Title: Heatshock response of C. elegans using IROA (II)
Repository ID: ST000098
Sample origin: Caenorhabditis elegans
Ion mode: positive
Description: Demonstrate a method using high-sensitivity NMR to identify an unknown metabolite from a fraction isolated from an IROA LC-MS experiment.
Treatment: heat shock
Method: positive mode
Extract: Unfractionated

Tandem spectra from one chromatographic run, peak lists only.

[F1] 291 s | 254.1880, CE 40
mz <- c(89.042, 88.038, 88.066, 106.077, 87.063)
int <- c(1.000, 0.280, 0.122, 0.046, 0.045)

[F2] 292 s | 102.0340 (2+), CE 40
mz <- c(100.076, 56.965, 79.018, 67.510, 58.505, 70.013, 88.023, 60.045, 76.515)
int <- c(1.000, 0.430, 0.291, 0.203, 0.200, 0.162, 0.079, 0.054, 0.046)

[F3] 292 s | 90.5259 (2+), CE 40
mz <- c(56.965, 67.510, 58.505, 72.081, 79.018, 76.515, 113.964, 87.004, 70.013, 74.087, 88.023, 65.039)
int <- c(1.000, 0.676, 0.506, 0.327, 0.242, 0.237, 0.179, 0.119, 0.082, 0.078, 0.071, 0.042)

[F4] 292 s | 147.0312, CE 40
mz <- c(127.068, 72.081, 98.070, 122.019, 124.015, 84.045)
int <- c(1.000, 0.118, 0.066, 0.062, 0.048, 0.046)

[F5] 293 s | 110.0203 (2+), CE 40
mz <- c(87.004, 113.964, 77.999, 131.974, 96.009, 88.004, 87.506, 86.006)
int <- c(1.000, 0.317, 0.158, 0.099, 0.080, 0.079, 0.056, 0.052)

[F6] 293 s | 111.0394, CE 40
mz <- c(87.004, 77.999, 96.009, 88.004)
int <- c(1.000, 0.164, 0.104, 0.078)

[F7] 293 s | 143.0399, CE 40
mz <- c(126.065, 127.068, 79.018, 125.061, 88.023, 70.013, 84.960)
int <- c(1.000, 0.482, 0.218, 0.171, 0.096, 0.086, 0.051)

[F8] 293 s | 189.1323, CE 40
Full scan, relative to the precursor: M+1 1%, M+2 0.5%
mz <- c(128.108, 127.104, 126.101)
int <- c(1.000, 0.418, 0.062)

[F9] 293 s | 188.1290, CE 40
mz <- c(128.108, 127.104, 126.101)
int <- c(1.000, 0.406, 0.082)

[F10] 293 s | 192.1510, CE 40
mz <- c(128.108, 127.104, 131.107)
int <- c(1.000, 0.355, 0.050)

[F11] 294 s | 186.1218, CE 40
mz <- c(127.104, 126.101, 128.107, 125.097, 121.084)
int <- c(1.000, 0.453, 0.102, 0.074, 0.068)

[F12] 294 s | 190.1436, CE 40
mz <- c(128.107, 127.104)
int <- c(1.000, 0.215)

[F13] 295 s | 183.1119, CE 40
mz <- c(121.084, 120.081, 122.087, 123.091)
int <- c(1.000, 0.465, 0.372, 0.109)

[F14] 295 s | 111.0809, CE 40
mz <- c(87.004, 77.999, 111.081, 96.009, 88.004, 97.009)
int <- c(1.000, 0.167, 0.113, 0.109, 0.078, 0.044)

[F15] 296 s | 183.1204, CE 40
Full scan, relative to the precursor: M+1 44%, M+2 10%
mz <- c(121.084, 122.087, 120.081, 123.091, 124.094)
int <- c(1.000, 0.487, 0.484, 0.135, 0.076)

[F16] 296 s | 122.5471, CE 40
mz <- c(79.018, 70.013, 88.023, 104.058, 56.965, 94.073, 105.061, 61.008, 93.053, 91.054, 100.041, 74.078)
int <- c(1.000, 0.474, 0.367, 0.264, 0.216, 0.098, 0.071, 0.063, 0.062, 0.046, 0.044, 0.042)

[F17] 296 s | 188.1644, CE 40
mz <- c(128.108, 127.104, 126.101)
int <- c(1.000, 0.412, 0.070)

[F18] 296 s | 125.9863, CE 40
mz <- c(110.078, 98.070, 84.960, 99.090, 109.075, 97.066, 97.074, 98.087, 124.086, 124.076, 100.093)
int <- c(1.000, 0.609, 0.556, 0.405, 0.214, 0.191, 0.115, 0.085, 0.048, 0.044, 0.042)

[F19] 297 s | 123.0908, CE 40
mz <- c(79.018, 88.023, 70.013, 121.084, 56.965, 104.058, 123.091, 61.007)
int <- c(1.000, 0.416, 0.411, 0.357, 0.228, 0.067, 0.055, 0.046)

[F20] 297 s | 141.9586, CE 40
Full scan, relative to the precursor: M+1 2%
mz <- c(79.018, 88.023, 70.013, 120.024, 100.041, 84.960, 56.965, 125.089, 72.937)
int <- c(1.000, 0.397, 0.338, 0.078, 0.074, 0.058, 0.054, 0.048, 0.042)

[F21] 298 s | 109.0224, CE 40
mz <- c(87.004, 77.999, 96.009, 86.006)
int <- c(1.000, 0.181, 0.101, 0.059)

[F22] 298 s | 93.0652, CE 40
mz <- c(71.029, 80.034, 76.094, 62.024, 93.065)
int <- c(1.000, 0.137, 0.130, 0.122, 0.042)

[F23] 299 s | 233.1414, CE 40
mz <- c(144.103, 117.037, 155.090, 90.046, 100.085, 126.092, 143.099, 184.089, 105.065, 127.068, 154.087, 183.085, 125.089, 99.082)
int <- c(1.000, 0.628, 0.562, 0.528, 0.476, 0.474, 0.393, 0.378, 0.319, 0.280, 0.260, 0.188, 0.173, 0.129)

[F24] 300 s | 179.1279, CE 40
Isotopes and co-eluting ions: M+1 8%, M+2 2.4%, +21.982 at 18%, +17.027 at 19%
mz <- c(120.081, 121.084, 121.065)
int <- c(1.000, 0.204, 0.046)

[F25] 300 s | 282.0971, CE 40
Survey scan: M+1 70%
mz <- c(120.044, 121.048, 114.961, 122.051)
int <- c(1.000, 0.366, 0.136, 0.041)

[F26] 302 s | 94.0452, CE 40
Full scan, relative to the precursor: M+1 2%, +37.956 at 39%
mz <- c(71.029, 67.054, 80.034, 72.028, 76.094, 62.024, 92.053)
int <- c(1.000, 0.218, 0.188, 0.146, 0.106, 0.080, 0.048)

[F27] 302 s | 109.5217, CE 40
mz <- c(87.004, 77.999, 96.009, 88.004, 86.006)
int <- c(1.000, 0.184, 0.101, 0.055, 0.052)

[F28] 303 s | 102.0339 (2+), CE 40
mz <- c(100.076, 56.965, 79.018, 67.510, 58.505, 70.013, 88.023, 76.515, 59.061, 60.045)
int <- c(1.000, 0.496, 0.371, 0.270, 0.218, 0.142, 0.132, 0.068, 0.053, 0.050)

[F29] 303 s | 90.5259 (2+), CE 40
mz <- c(56.965, 67.510, 58.505, 72.081, 76.515, 79.018, 113.963, 59.068, 87.004, 88.023, 70.013, 73.084)
int <- c(1.000, 0.530, 0.486, 0.346, 0.241, 0.198, 0.155, 0.129, 0.118, 0.116, 0.075, 0.042)

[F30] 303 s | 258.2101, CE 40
mz <- c(89.042, 88.038, 63.091)
int <- c(1.000, 0.145, 0.060)

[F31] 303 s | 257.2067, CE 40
mz <- c(89.042, 88.038, 63.091)
int <- c(1.000, 0.201, 0.063)

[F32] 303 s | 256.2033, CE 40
mz <- c(89.042, 88.038, 63.091)
int <- c(1.000, 0.264, 0.053)

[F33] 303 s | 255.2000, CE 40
mz <- c(89.042, 88.038, 87.035, 63.091, 195.123)
int <- c(1.000, 0.546, 0.093, 0.061, 0.042)

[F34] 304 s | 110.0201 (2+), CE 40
mz <- c(87.004, 113.964, 77.999, 96.009, 131.974, 88.004, 86.006, 87.506, 86.506)
int <- c(1.000, 0.352, 0.169, 0.122, 0.120, 0.059, 0.052, 0.051, 0.042)

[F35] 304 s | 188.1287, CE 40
mz <- c(128.108, 127.104, 126.101)
int <- c(1.000, 0.405, 0.080)

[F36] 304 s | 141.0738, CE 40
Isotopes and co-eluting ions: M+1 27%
mz <- c(139.058, 141.074, 79.018, 70.013, 88.023)
int <- c(1.000, 0.207, 0.160, 0.108, 0.046)

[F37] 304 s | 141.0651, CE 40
mz <- c(139.058, 141.065, 79.018, 70.013, 88.023)
int <- c(1.000, 0.265, 0.226, 0.152, 0.071)

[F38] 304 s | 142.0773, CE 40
mz <- c(79.018, 70.013, 140.061, 88.023, 84.960, 101.061, 61.007, 100.058, 56.965, 120.023, 72.937)
int <- c(1.000, 0.426, 0.336, 0.323, 0.123, 0.057, 0.056, 0.052, 0.047, 0.047, 0.045)

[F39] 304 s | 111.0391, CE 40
mz <- c(87.004, 77.999, 96.009, 88.004)
int <- c(1.000, 0.170, 0.104, 0.084)

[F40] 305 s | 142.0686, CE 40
mz <- c(79.018, 142.069, 70.013, 88.023, 84.960, 140.062, 61.008, 120.024, 56.965, 126.065, 101.061, 83.051, 100.058, 114.065)
int <- c(1.000, 0.785, 0.628, 0.286, 0.219, 0.191, 0.139, 0.075, 0.071, 0.063, 0.058, 0.052, 0.046, 0.045)

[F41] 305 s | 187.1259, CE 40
mz <- c(128.108, 127.104, 126.101, 84.960)
int <- c(1.000, 0.791, 0.167, 0.051)

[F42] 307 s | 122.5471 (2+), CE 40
mz <- c(79.018, 88.023, 70.013, 56.965, 67.510, 58.505, 61.008, 79.520, 100.041, 76.515)
int <- c(1.000, 0.403, 0.385, 0.216, 0.129, 0.119, 0.055, 0.043, 0.041, 0.041)

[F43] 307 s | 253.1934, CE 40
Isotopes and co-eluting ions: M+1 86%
mz <- c(89.042, 85.028, 88.038, 87.035, 86.032, 63.091, 62.088)
int <- c(1.000, 0.701, 0.595, 0.289, 0.190, 0.113, 0.059)

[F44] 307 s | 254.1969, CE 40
mz <- c(89.042, 88.039, 87.035, 85.028, 86.032, 63.091, 62.088)
int <- c(1.000, 0.758, 0.286, 0.273, 0.094, 0.086, 0.066)

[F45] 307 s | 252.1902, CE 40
mz <- c(89.042, 85.028, 88.038, 86.032, 87.035, 63.091, 191.110, 62.088, 192.114)
int <- c(1.000, 0.978, 0.316, 0.149, 0.131, 0.115, 0.062, 0.057, 0.054)

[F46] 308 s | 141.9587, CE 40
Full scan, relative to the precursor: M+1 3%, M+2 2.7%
mz <- c(79.018, 88.023, 70.013, 100.041, 120.024, 56.965, 61.007)
int <- c(1.000, 0.377, 0.346, 0.069, 0.056, 0.056, 0.042)

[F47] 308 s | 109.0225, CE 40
mz <- c(87.004, 77.999, 96.009, 86.006)
int <- c(1.000, 0.161, 0.101, 0.058)

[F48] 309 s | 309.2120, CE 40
mz <- c(107.108, 106.105, 105.101, 91.113, 89.098)
int <- c(1.000, 0.352, 0.053, 0.047, 0.047)

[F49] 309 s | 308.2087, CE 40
mz <- c(107.108, 106.105, 105.102, 89.098, 91.113)
int <- c(1.000, 0.459, 0.096, 0.045, 0.040)

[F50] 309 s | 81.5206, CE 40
mz <- c(53.003, 71.029, 56.965, 55.055, 79.054)
int <- c(1.000, 0.682, 0.629, 0.515, 0.458)

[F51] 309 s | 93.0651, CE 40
mz <- c(71.029, 80.034, 76.094, 62.024)
int <- c(1.000, 0.220, 0.140, 0.091)

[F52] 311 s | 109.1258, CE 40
mz <- c(87.004, 77.999, 96.009, 86.006, 107.049)
int <- c(1.000, 0.167, 0.114, 0.053, 0.044)

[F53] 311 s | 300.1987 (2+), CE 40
mz <- c(102.091, 123.117, 120.044, 202.107, 216.123, 81.070, 121.048, 62.060, 193.138, 84.081, 159.065, 99.044, 324.217, 130.939)
int <- c(1.000, 0.505, 0.485, 0.439, 0.249, 0.217, 0.178, 0.169, 0.129, 0.123, 0.106, 0.087, 0.087, 0.077)

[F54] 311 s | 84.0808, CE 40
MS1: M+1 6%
mz <- c(84.081, 81.067, 80.060, 82.077, 56.050, 82.073, 53.003)
int <- c(1.000, 0.229, 0.173, 0.085, 0.072, 0.071, 0.058)

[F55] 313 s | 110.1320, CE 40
mz <- c(87.004, 77.999, 96.009, 81.070, 88.004, 86.006)
int <- c(1.000, 0.183, 0.095, 0.084, 0.067, 0.045)

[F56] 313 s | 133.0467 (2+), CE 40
mz <- c(88.004, 86.096, 87.082, 99.512, 97.010, 89.002, 73.065, 100.510, 98.007, 87.100, 81.070, 113.964, 87.004, 72.937)
int <- c(1.000, 0.982, 0.632, 0.550, 0.512, 0.488, 0.395, 0.281, 0.276, 0.275, 0.249, 0.245, 0.241, 0.234)

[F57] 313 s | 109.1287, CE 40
mz <- c(87.004, 77.999, 96.009, 81.070, 86.006)
int <- c(1.000, 0.162, 0.092, 0.080, 0.052)

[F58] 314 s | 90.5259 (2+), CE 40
mz <- c(56.965, 67.510, 58.505, 72.081, 79.018, 76.515, 113.964, 87.004, 72.071, 88.023, 73.084, 72.044, 61.083)
int <- c(1.000, 0.599, 0.448, 0.368, 0.213, 0.155, 0.138, 0.115, 0.094, 0.046, 0.045, 0.044, 0.042)

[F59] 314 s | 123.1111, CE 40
mz <- c(79.018, 88.023, 70.013, 56.965, 100.041, 61.007, 61.056)
int <- c(1.000, 0.395, 0.351, 0.229, 0.052, 0.046, 0.043)

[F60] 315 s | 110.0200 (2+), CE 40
mz <- c(87.004, 113.964, 77.999, 96.009, 131.974, 88.004, 87.506, 86.006, 86.505)
int <- c(1.000, 0.310, 0.160, 0.104, 0.101, 0.067, 0.055, 0.052, 0.042)

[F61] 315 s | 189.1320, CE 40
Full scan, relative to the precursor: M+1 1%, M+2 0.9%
mz <- c(128.107, 127.104, 149.023, 126.101)
int <- c(1.000, 0.381, 0.225, 0.046)

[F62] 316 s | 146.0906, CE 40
mz <- c(130.059, 101.061, 144.075, 112.049, 83.051, 122.019, 129.056, 100.058)
int <- c(1.000, 0.824, 0.235, 0.210, 0.117, 0.082, 0.074, 0.043)

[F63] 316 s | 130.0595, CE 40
mz <- c(87.004, 130.059, 101.061, 113.964, 88.004, 77.999, 96.009, 83.086, 97.010, 100.058, 86.006, 112.049)
int <- c(1.000, 0.424, 0.273, 0.220, 0.162, 0.152, 0.084, 0.082, 0.070, 0.068, 0.054, 0.053)

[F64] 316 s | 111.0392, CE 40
mz <- c(87.004, 77.999, 96.009, 88.004)
int <- c(1.000, 0.165, 0.097, 0.079)

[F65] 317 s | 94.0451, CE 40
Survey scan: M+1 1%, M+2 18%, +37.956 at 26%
mz <- c(71.029, 80.034, 72.028, 76.094, 67.054, 62.024, 92.053)
int <- c(1.000, 0.184, 0.158, 0.121, 0.112, 0.091, 0.070)

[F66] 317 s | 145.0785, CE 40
mz <- c(130.059, 101.061, 112.049, 129.056, 83.051, 100.058, 111.046, 122.019, 143.072, 79.018)
int <- c(1.000, 0.804, 0.266, 0.158, 0.156, 0.110, 0.049, 0.044, 0.043, 0.040)

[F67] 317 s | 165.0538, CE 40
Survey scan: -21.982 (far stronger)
mz <- c(84.960, 120.081, 149.023, 121.005, 130.010, 121.084, 102.970)
int <- c(1.000, 0.448, 0.119, 0.057, 0.053, 0.050, 0.041)

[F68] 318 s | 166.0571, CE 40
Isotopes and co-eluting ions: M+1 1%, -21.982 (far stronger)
mz <- c(84.960, 120.081, 121.084, 102.970)
int <- c(1.000, 0.236, 0.094, 0.043)

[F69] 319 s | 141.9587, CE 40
mz <- c(79.018, 88.023, 70.013, 129.056, 100.058, 111.045, 56.965, 128.053, 61.008, 101.061, 120.024)
int <- c(1.000, 0.394, 0.389, 0.359, 0.193, 0.066, 0.059, 0.057, 0.049, 0.049, 0.047)

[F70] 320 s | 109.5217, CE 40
mz <- c(87.004, 77.999, 96.009, 88.004, 86.006)
int <- c(1.000, 0.162, 0.094, 0.063, 0.048)

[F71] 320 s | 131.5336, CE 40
mz <- c(87.004, 113.964, 88.004, 77.999, 86.096, 97.010, 89.002, 96.009, 72.937)
int <- c(1.000, 0.241, 0.213, 0.163, 0.131, 0.095, 0.093, 0.075, 0.045)

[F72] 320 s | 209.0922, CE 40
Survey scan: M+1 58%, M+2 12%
mz <- c(84.960, 120.044, 121.048, 125.986, 102.970)
int <- c(1.000, 0.951, 0.306, 0.088, 0.076)

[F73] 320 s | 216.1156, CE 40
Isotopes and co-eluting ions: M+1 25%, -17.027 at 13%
mz <- c(127.068, 126.065, 128.108, 125.061, 155.090, 139.067, 97.065, 127.104)
int <- c(1.000, 0.445, 0.107, 0.062, 0.059, 0.058, 0.056, 0.043)

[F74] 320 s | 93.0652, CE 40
mz <- c(71.029, 80.034, 76.094, 62.024, 93.065)
int <- c(1.000, 0.188, 0.130, 0.074, 0.042)

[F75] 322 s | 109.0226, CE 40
mz <- c(87.004, 77.999, 96.009, 86.006)
int <- c(1.000, 0.177, 0.104, 0.053)

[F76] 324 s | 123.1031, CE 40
mz <- c(79.018, 88.023, 70.013, 56.965, 100.041, 123.103, 61.007)
int <- c(1.000, 0.396, 0.387, 0.234, 0.061, 0.050, 0.049)

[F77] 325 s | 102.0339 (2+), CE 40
mz <- c(100.076, 56.965, 79.018, 67.510, 58.505, 88.023, 70.013, 60.045, 76.515, 59.061)
int <- c(1.000, 0.491, 0.361, 0.229, 0.221, 0.142, 0.132, 0.079, 0.062, 0.056)

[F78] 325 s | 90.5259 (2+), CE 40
mz <- c(56.965, 72.081, 67.510, 58.505, 76.515, 113.964, 87.004, 74.087, 73.084, 79.018, 75.091, 71.068, 70.013, 72.044)
int <- c(1.000, 0.653, 0.595, 0.515, 0.242, 0.207, 0.187, 0.141, 0.121, 0.119, 0.076, 0.070, 0.063, 0.063)

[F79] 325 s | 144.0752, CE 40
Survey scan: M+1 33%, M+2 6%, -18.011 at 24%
mz <- c(79.018, 122.019, 88.023, 70.013, 84.960, 127.068, 130.059, 144.075, 56.965, 101.061, 100.041, 120.024, 126.064, 61.007)
int <- c(1.000, 0.478, 0.395, 0.341, 0.130, 0.114, 0.093, 0.089, 0.083, 0.072, 0.063, 0.047, 0.044, 0.043)

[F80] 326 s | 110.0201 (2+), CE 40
mz <- c(87.004, 113.964, 77.999, 131.974, 96.009, 88.004, 87.506, 86.006)
int <- c(1.000, 0.354, 0.296, 0.106, 0.073, 0.069, 0.053, 0.047)

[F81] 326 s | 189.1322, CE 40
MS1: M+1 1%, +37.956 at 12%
mz <- c(128.108, 127.104, 105.963)
int <- c(1.000, 0.390, 0.059)

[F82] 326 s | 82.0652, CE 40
mz <- c(80.049, 79.054, 71.029, 56.965, 53.003, 55.055)
int <- c(1.000, 0.885, 0.727, 0.703, 0.606, 0.508)

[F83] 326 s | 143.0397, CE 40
mz <- c(79.018, 88.023, 70.013, 84.960, 122.019, 56.965, 100.041, 130.060, 120.024)
int <- c(1.000, 0.393, 0.368, 0.101, 0.087, 0.065, 0.059, 0.050, 0.047)

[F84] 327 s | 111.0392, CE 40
mz <- c(87.004, 77.999, 96.009, 88.004)
int <- c(1.000, 0.164, 0.110, 0.058)

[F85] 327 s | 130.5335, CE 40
mz <- c(87.004, 113.964, 88.004, 77.999, 86.096, 97.010, 96.009, 86.006)
int <- c(1.000, 0.227, 0.196, 0.171, 0.094, 0.075, 0.069, 0.059)

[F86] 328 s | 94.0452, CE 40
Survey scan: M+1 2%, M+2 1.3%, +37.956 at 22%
mz <- c(71.029, 72.028, 62.024, 80.034, 76.094, 67.054, 92.053)
int <- c(1.000, 0.160, 0.132, 0.132, 0.123, 0.094, 0.088)

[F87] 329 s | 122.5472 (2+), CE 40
mz <- c(79.018, 70.013, 88.023, 56.965, 67.510, 58.505, 61.008, 79.520, 76.515, 100.041)
int <- c(1.000, 0.440, 0.390, 0.228, 0.141, 0.138, 0.055, 0.051, 0.045, 0.041)

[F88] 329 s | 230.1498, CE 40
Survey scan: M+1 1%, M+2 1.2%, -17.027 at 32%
mz <- c(169.106, 168.103, 213.123, 169.125, 141.111, 212.120, 181.097, 168.122, 140.108, 171.121, 90.046, 180.093)
int <- c(1.000, 0.397, 0.206, 0.140, 0.132, 0.103, 0.078, 0.069, 0.061, 0.059, 0.051, 0.043)

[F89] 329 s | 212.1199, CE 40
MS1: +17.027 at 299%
mz <- c(169.106, 168.103, 181.097, 167.099, 153.106, 180.094, 152.103)
int <- c(1.000, 0.473, 0.094, 0.084, 0.068, 0.058, 0.048)

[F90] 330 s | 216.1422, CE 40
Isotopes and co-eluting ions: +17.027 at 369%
mz <- c(172.125, 171.121, 181.097, 153.106, 180.094, 216.142, 128.108)
int <- c(1.000, 0.393, 0.113, 0.069, 0.064, 0.046, 0.045)

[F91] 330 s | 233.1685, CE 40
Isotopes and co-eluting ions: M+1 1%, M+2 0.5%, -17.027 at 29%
mz <- c(172.125, 171.121, 216.142, 169.125, 141.111, 215.139, 168.122, 181.097, 196.133, 140.108, 93.065, 180.093)
int <- c(1.000, 0.402, 0.223, 0.177, 0.166, 0.118, 0.080, 0.072, 0.061, 0.056, 0.050, 0.042)
